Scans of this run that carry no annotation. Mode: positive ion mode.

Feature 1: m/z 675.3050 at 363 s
strong (>30%): 180.1022 383.1277
medium (5-30%): 345.1804 470.2654
weak (<5%): 120.0814 122.0604 126.0915 138.0916 178.0862 179.0943 204.0323 303.1718 305.1859

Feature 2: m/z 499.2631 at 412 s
strong (>30%): 90.9773 431.2774 453.2594
weak (<5%): 81.0707 135.1173 159.1172 161.1330 355.2634 417.2368 431.3373 435.2499 445.2323 471.2717 494.2871 499.2649

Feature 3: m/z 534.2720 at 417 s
strong (>30%): 362.2329 447.2424 465.2531
medium (5-30%): 344.2225 411.2211 429.2316 483.2628 493.2470 511.2588
weak (<5%): 326.2109 387.2204 393.2120 399.2213 405.2292 417.2310 435.2431 488.2689

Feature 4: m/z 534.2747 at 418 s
strong (>30%): 362.2329 447.2425 465.2532
medium (5-30%): 344.2229 411.2216 429.2322 483.2625 493.2481 511.2583
weak (<5%): 140.0683 326.2109 387.2219 393.2115 399.2235 417.2310 447.2913 447.3074 465.3041 470.2624 488.2673 516.3371 534.2756

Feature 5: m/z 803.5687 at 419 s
strong (>30%): 341.2480
medium (5-30%): 159.1171 213.1638 281.2270 323.2377 355.2638 359.2585
weak (<5%): 105.0702 107.0862 145.1014 147.1171 161.1332 171.1169 173.1324 185.1332 199.1484 213.1286 231.1382 247.1702 279.2109 305.2267 373.2746

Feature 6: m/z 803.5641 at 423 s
strong (>30%): 341.2480
medium (5-30%): 159.1171 281.2261 323.2378 355.2644 359.2585
weak (<5%): 91.9237 147.1167 171.1165 187.1481 199.1487 213.1287 213.1645 226.2357 231.1395 279.2110 305.2256 373.2749 542.5140 607.0547 744.9486 792.6609

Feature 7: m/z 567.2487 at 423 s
strong (>30%): 180.1021 453.2594 521.2469
medium (5-30%): 90.9774 275.1379 470.2664
weak (<5%): 86.9910 302.8020 303.1710 305.1854 306.8481 345.1809 379.8986 431.2773 525.2286

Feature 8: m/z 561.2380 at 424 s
strong (>30%): 515.2301
medium (5-30%): 431.2763 469.2243 487.2338 533.2405
weak (<5%): 89.0500 90.9774 112.8725 142.9387 172.9533 199.9675 229.2491 243.2271 322.8560 446.7625

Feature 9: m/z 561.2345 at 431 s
strong (>30%): 431.2776 515.2300
medium (5-30%): 469.2242
weak (<5%): 125.9018 177.1135 284.7346 295.3679 309.3310 354.2486 431.3379 487.2330

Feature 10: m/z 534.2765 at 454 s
strong (>30%): 465.2527
medium (5-30%): 411.2206 429.2316 447.2419 483.2631 511.2579
weak (<5%): 488.2706 493.2483 516.3405 534.2741

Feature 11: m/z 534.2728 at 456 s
strong (>30%): 465.2528
medium (5-30%): 411.2216 429.2305 447.2413 483.2631 493.2445 511.2609
weak (<5%): 121.8986 164.9550 175.1705 200.8468 264.2018 365.3195 383.3344 488.2675 516.3384

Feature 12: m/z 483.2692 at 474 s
strong (>30%): 90.9773 437.2644
medium (5-30%): 75.0270 338.2556 429.3004
weak (<5%): 92.0536 209.1315 243.7814 320.2445 411.3470 447.3137

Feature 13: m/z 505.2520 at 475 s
strong (>30%): 437.2648
medium (5-30%): 90.9773 505.2488
weak (<5%): 345.2183 473.3414

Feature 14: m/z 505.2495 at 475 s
strong (>30%): 437.2643
medium (5-30%): 90.9772 505.2486
weak (<5%): 281.2491 323.7499 383.0113 391.1770 447.5067 478.2924

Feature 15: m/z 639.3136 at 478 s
strong (>30%): 224.0659 335.1346 337.1504 347.1346 639.3116
medium (5-30%): 210.0511 211.0579 212.0662 313.1520 315.1691
weak (<5%): 107.8617 116.1064 224.0884 335.1754 345.2018 349.1490 512.2249 530.4871 619.3109

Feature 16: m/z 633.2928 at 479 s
strong (>30%): 347.1287 349.1445 508.2122 633.2952
medium (5-30%): 224.0600 240.0546 329.1164 331.1336 359.1282 365.1381 367.1542 385.1443 454.2016 510.2268
weak (<5%): 77.1125 464.2242

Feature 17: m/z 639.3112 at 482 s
strong (>30%): 224.0659 335.1346 337.1499 639.3124
medium (5-30%): 212.0657 313.1529 315.1684 347.1349
weak (<5%): 81.9505 165.0907 186.2057 211.0587 305.3773 349.1502 460.7526 619.3077

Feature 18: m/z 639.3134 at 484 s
strong (>30%): 224.0661 335.1344 337.1502 347.1342 639.3146
medium (5-30%): 210.0517 211.0592 212.0659 313.1526 315.1673 619.3057
weak (<5%): 165.0916 309.8813 335.1757 349.1508 366.8831 435.2517 506.8671 512.2324

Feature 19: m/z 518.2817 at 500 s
strong (>30%): 413.2369 431.2477 449.2581 467.2688 495.2642
medium (5-30%): 395.2275 477.2517 490.2831 500.3429
weak (<5%): 84.9129 110.0244 216.8614 436.2524 518.2832

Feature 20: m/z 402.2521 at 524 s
strong (>30%): 313.2053 402.2524
medium (5-30%): 130.9188 149.0972 197.9233 295.1940 331.2159

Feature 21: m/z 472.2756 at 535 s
strong (>30%): 413.2368 431.2473 449.2581
medium (5-30%): 395.2244 467.2695
weak (<5%): 179.1512 449.3083

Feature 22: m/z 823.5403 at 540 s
strong (>30%): 413.2368 431.2477 449.2581 823.5390
medium (5-30%): 395.2248 467.2695 472.2740
weak (<5%): 421.7719 470.8669 634.8421 652.4756 709.1567

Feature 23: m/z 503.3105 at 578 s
strong (>30%): 485.3630 503.3154
medium (5-30%): 209.1154 277.1772
weak (<5%): 93.8634 104.1077 191.1582 231.9414 331.8564 492.1898

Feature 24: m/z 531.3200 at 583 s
strong (>30%): 531.3206
medium (5-30%): 430.2723 455.2716 487.2933
weak (<5%): 83.0400 116.8574 159.8973 189.2350 323.9826 425.9454

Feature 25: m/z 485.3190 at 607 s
strong (>30%): 187.0369 321.2768 485.3256
weak (<5%): 321.2477

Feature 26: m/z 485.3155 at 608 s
strong (>30%): 187.0369 321.2769 485.3192
weak (<5%): 203.0317 467.3528

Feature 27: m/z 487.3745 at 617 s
strong (>30%): 487.3775
medium (5-30%): 321.2769 469.3727
weak (<5%): 115.9549 187.0360 189.0522 321.2412 459.3436 472.3197

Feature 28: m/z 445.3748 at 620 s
strong (>30%): 149.0964 165.0912
medium (5-30%): 91.0580 151.0753 167.0560 179.1073 189.1277 205.1227 359.0281 427.3620
weak (<5%): 81.0706 83.0862 93.0707 95.0861 97.1019 109.1015 137.0961 149.0455 163.0756 177.0918 191.1077 409.3079

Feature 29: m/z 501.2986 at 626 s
strong (>30%): 501.2955
medium (5-30%): 321.2766 483.3450
weak (<5%): 203.0681 453.3363 486.3316

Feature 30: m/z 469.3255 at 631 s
strong (>30%): 425.3396 443.3502 469.3217
medium (5-30%): 188.0709 451.3185
weak (<5%): 90.9777 128.9543 146.0601 158.9645 159.0923 187.0373 188.0451 205.0978 305.3036 317.2112 425.3837 425.4012 443.3944

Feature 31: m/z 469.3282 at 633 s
strong (>30%): 443.3502 469.3251
medium (5-30%): 187.0369 425.3393
weak (<5%): 90.9772 91.9224 95.0859 109.1019 111.9003 128.9533 188.0695 193.8891 218.7577 273.7835 401.2405 443.4129 451.3156

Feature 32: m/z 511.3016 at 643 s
strong (>30%): 511.2982
medium (5-30%): 81.0706 85.0769 89.0604 89.9537 95.0861 128.0820 128.1187 142.0271 187.0566 271.9489 405.3716
weak (<5%): 88.9005

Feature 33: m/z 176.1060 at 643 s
strong (>30%): 134.0715 135.0793 176.1059
medium (5-30%): 82.0532 94.0531
weak (<5%): 86.0243 93.0453 95.0609 96.0450 108.0687 109.0401 120.0560 136.0746 136.0868 149.0822 153.0897 161.0824

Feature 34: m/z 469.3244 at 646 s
strong (>30%): 187.0369 469.3284
medium (5-30%): 454.3336
weak (<5%): 76.9144 89.0606 91.9237 112.1190 112.9687 173.8991 327.7243 357.7965 390.8447

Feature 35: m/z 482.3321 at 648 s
strong (>30%): 482.3357
medium (5-30%): 319.2610
weak (<5%): 83.0863 126.8987 186.0654

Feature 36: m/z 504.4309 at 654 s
strong (>30%): 165.0912 428.3656
medium (5-30%): 164.0835 205.1230 446.3749
weak (<5%): 81.0708 166.0941 316.8012 339.9778 381.0627 427.3564 429.3682 439.8268 462.4945 483.9702 502.5593

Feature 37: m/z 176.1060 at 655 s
strong (>30%): 134.0716 135.0793 176.1060
medium (5-30%): 82.0533 94.0532
weak (<5%): 86.0244 93.0453 95.0609 96.0450 108.0687 109.0401 120.0560 136.0746 136.0868 149.0824 153.0898 161.0824

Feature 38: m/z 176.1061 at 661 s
strong (>30%): 134.0715 135.0792 176.1059
medium (5-30%): 82.0532 94.0531
weak (<5%): 93.0453 95.0609 96.0450 108.0687 109.0400 120.0559 136.0746 136.0868 149.0825 153.0897 161.0824

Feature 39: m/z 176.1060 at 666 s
strong (>30%): 134.0715 135.0792 176.1059
medium (5-30%): 82.0532 94.0531
weak (<5%): 93.0453 95.0609 96.0450 108.0686 109.0401 120.0559 136.0745 136.0867 149.0823 153.0897 161.0824

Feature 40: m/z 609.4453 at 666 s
strong (>30%): 609.4498
medium (5-30%): 217.1207 231.1352 273.1467 287.1628 316.2012 330.2167
weak (<5%): 81.0704 82.0737 91.9230 112.9046 171.9643 179.1412 180.1126 201.1258 257.1889 259.1303 390.7629 588.4152

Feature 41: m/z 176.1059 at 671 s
strong (>30%): 134.0715 135.0793 176.1059
medium (5-30%): 82.0532 94.0532
weak (<5%): 93.0453 95.0609 96.0450 108.0687 109.0401 120.0560 136.0745 136.0867 149.0824 153.0898 161.0824

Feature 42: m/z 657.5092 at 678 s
strong (>30%): 657.5092
medium (5-30%): 235.1303 445.3659 485.3974 557.4182
weak (<5%): 90.8686 91.9240 94.1312 161.9670 195.1005 231.2271 283.2837 331.2260 366.3846 517.3858 565.4626 583.4749 603.0319 639.6119

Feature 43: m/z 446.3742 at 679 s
strong (>30%): 180.0783 428.3656
medium (5-30%): 164.0837 165.0912 179.0700 181.0861 203.1069 205.1229 446.3741
weak (<5%): 85.1010 91.9217 92.0710 95.9354 97.1022 109.1021 116.0555 152.0846 153.0913 166.0947 295.6874 381.6722 418.3752

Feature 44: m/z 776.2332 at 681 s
strong (>30%): 91.0581 223.0639 285.0100 299.0621 355.0703 359.0288 371.1014
medium (5-30%): 149.0451 167.0556 225.0437 268.9782 281.0503 283.0311 297.0829 344.9767 373.0799 415.0374 429.0910
weak (<5%): 239.0953 299.0958 324.9854 445.1204

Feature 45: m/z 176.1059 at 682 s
strong (>30%): 134.0715 135.0792 176.1059
medium (5-30%): 82.0532 94.0531
weak (<5%): 93.0453 95.0609 96.0450 108.0687 109.0401 120.0561 136.0745 136.0868 149.0822 153.0897 161.0824

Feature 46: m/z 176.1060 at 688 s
strong (>30%): 134.0715 135.0792 176.1059
medium (5-30%): 82.0532 94.0531
weak (<5%): 93.0453 95.0609 96.0449 108.0687 109.0401 120.0559 136.0745 136.0868 153.0897 161.0823

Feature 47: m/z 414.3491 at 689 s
strong (>30%): 151.0756 414.3489
medium (5-30%): 150.0678 152.0837 164.0836 165.0911 191.1072
weak (<5%): 81.0709 90.9773 95.0864 107.9359 109.1015 122.0734 149.0971 175.0760 189.0912 205.1228 300.1198 309.2553 309.2861 350.3628

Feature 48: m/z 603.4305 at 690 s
strong (>30%): 267.1335 324.2041 603.4344
medium (5-30%): 77.9696 103.9851 116.9927 131.0083
weak (<5%): 81.0703 91.9236 95.0863 145.0241 173.0544 174.0634 189.0504 213.0872 253.1195 281.1484 323.1953 325.2115 360.8714 403.9268 585.4910

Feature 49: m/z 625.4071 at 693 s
strong (>30%): 625.4086
medium (5-30%): 264.2688 267.1336 323.1947 324.2032 332.2334
weak (<5%): 77.9693 91.9212 116.9925 131.0077 132.8306 197.8758 259.2025 312.7818 325.2084 524.2029 562.5176 607.4734

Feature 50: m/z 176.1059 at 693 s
strong (>30%): 134.0715 135.0792 176.1058
medium (5-30%): 82.0532 94.0531
weak (<5%): 93.0453 95.0609 96.0449 108.0687 109.0400 120.0559 136.0744 136.0867 149.0824 153.0897 161.0824

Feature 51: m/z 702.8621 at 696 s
strong (>30%): 90.9773 158.9643 226.9518
medium (5-30%): 294.9391 362.9265 430.9140
weak (<5%): 309.3063 413.4842 634.4482

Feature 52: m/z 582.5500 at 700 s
strong (>30%): 264.2690
medium (5-30%): 252.2691 282.2799 528.5173 564.5362
weak (<5%): 81.0707 82.0660 93.0709 95.0863 109.1013 121.1018 135.1173 149.1328 151.0982 516.5130 546.5255

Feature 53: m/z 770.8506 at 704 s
strong (>30%): 90.9773 158.9642 226.9517
medium (5-30%): 294.9387 362.9266 430.9174
weak (<5%): 309.3167 472.2794

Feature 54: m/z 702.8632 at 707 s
strong (>30%): 90.9773 158.9644 226.9518
medium (5-30%): 294.9391 362.9271
weak (<5%): 91.9251 226.9317 362.9727 430.9159

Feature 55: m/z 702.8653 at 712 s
strong (>30%): 90.9773 158.9643 226.9518
medium (5-30%): 294.9388 362.9265 430.9131
weak (<5%): 264.2687 309.3086

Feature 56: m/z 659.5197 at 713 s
strong (>30%): 659.5183
medium (5-30%): 447.3770 519.4027 559.4333
weak (<5%): 91.9226 145.0599 205.1783 235.1311 451.0206 487.4108 517.3881 567.4758 625.6140

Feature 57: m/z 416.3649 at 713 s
strong (>30%): 151.0755 416.3651
medium (5-30%): 150.0677 152.0834 164.0833 191.1068
weak (<5%): 95.0861 107.0496 122.0729 123.0807 135.0805 137.0600 138.0676 163.0755 177.0911 178.0947 192.1111 205.1225 373.3100

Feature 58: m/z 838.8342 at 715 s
strong (>30%): 90.9772 158.9643 226.9519
medium (5-30%): 294.9390 362.9265 430.9145
weak (<5%): 91.9256 498.9024 521.0687 562.3328 659.7563 754.3853

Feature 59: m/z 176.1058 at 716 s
strong (>30%): 134.0716 135.0793 176.1059
medium (5-30%): 82.0532 94.0532
weak (<5%): 93.0453 95.0609 96.0450 108.0687 109.0401 120.0560 136.0746 136.0869 149.0824 153.0898 161.0825

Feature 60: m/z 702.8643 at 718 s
strong (>30%): 90.9773 158.9644 226.9518
medium (5-30%): 294.9393 362.9268 430.9137
weak (<5%): 634.4399

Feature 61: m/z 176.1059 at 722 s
strong (>30%): 134.0715 135.0793 176.1059
medium (5-30%): 82.0532 94.0532
weak (<5%): 86.0243 93.0453 95.0610 96.0451 108.0687 109.0401 120.0560 130.0865 136.0746 136.0869 149.0824 153.0897 161.0824

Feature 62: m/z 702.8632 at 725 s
strong (>30%): 90.9773 158.9643 226.9517
medium (5-30%): 294.9391 362.9265 430.9143
weak (<5%): 91.9237

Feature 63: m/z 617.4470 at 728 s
strong (>30%): 267.1330 324.2038 617.4485
medium (5-30%): 77.9694 116.9927 599.4967
weak (<5%): 103.9851 116.1539 131.0082 145.0239 189.0505 202.2261 213.0864 253.1167 281.1490 306.3194 320.8550 324.1666 349.8375 504.5350 542.0634 554.5101

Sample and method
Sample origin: Mus musculus
Acquired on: Q Exactive
Method: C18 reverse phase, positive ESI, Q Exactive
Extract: methanol-water (4:1)
Treatment: iron-deficient diet
Time: day 96
Health: healthy
Material: feces
Title: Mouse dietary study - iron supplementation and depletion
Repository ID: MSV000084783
